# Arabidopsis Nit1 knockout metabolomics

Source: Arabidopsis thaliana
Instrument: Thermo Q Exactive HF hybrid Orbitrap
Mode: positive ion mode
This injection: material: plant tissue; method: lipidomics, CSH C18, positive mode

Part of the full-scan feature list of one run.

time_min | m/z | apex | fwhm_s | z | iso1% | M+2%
9.84 | 817.760 | 4.1e6 | 4 | 1 | 66 | 21
9.84 | 857.752 | 3.8e6 | 4 | 1 | 76 | 25
9.84 | 834.786 | 1.6e6 | 4 | 1 | 63 | 23
9.84 | 381.352 | 7.6e5 | 5 | 1 | 37 | -
9.84 | 213.195 | 6.3e5 | 4 | 2 | 19 | -
9.84 | 279.232 | 6.0e5 | 6 | - | - | -
9.85 | 673.593 | 2.5e6 | 5 | 1 | 56 | 16
9.85 | 676.604 | 1.1e6 | 5 | 1 | 49 | 9
9.86 | 682.651 | 5.6e6 | 7 | 1 | 56 | 12
9.87 | 1022.891 | 9.6e5 | 6 | 1 | 69 | 34
9.88 | 812.729 | 5.1e6 | 3 | 1 | 63 | 22
9.88 | 545.509 | 2.7e6 | 3 | 1 | 52 | 9
9.88 | 687.607 | 1.4e6 | 5 | 1 | 55 | 17
9.88 | 817.687 | 1.0e6 | 3 | 1 | 72 | 21
9.88 | 327.305 | 8.0e5 | 5 | 1 | 32 | -
9.89 | 209.081 | 1.1e6 | 14 | - | - | -
9.89 | 711.550 | 7.5e5 | 5 | 1 | 45 | -
9.89 | 298.261 | 7.4e5 | 4 | - | - | -
9.91 | 297.258 | 2.5e6 | 4 | - | - | -
9.91 | 257.227 | 1.2e6 | 4 | - | - | -
9.91 | 214.101 | 1.2e6 | 10 | - | - | -
9.91 | 271.243 | 8.3e5 | 5 | 1 | 29 | -
9.92 | 664.604 | 2.2e6 | 3 | 1 | 58 | 15
9.92 | 203.180 | 2.1e6 | 4 | 1 | 18 | -
9.92 | 369.352 | 1.7e6 | 3 | 1 | 30 | -
9.92 | 191.180 | 1.4e6 | 4 | - | - | -
9.92 | 217.195 | 9.9e5 | 5 | - | - | -
9.92 | 205.195 | 9.6e5 | 4 | 1 | 12 | -
9.92 | 285.258 | 7.9e5 | 3 | - | - | -
9.92 | 424.794 | 7.5e5 | 4 | 2 | 66 | -
9.92 | 299.274 | 6.3e5 | 4 | - | - | -
9.92 | 177.164 | 5.9e5 | 7 | - | - | -
9.92 | 163.148 | 5.7e5 | 4 | - | - | -
9.92 | 311.274 | 5.7e5 | 4 | - | - | -
9.92 | 1016.845 | 7.0e5 | 2 | 1 | 54 | 50
9.92 | 176.156 | 6.9e5 | 3 | - | - | -
9.92 | 722.683 | 6.1e5 | 4 | 1 | 65 | -
9.94 | 725.564 | 7.7e5 | 5 | - | - | -
9.98 | 214.102 | 1.4e6 | 5 | - | - | -
10.00 | 774.714 | 2.2e6 | 3 | 1 | 58 | 17
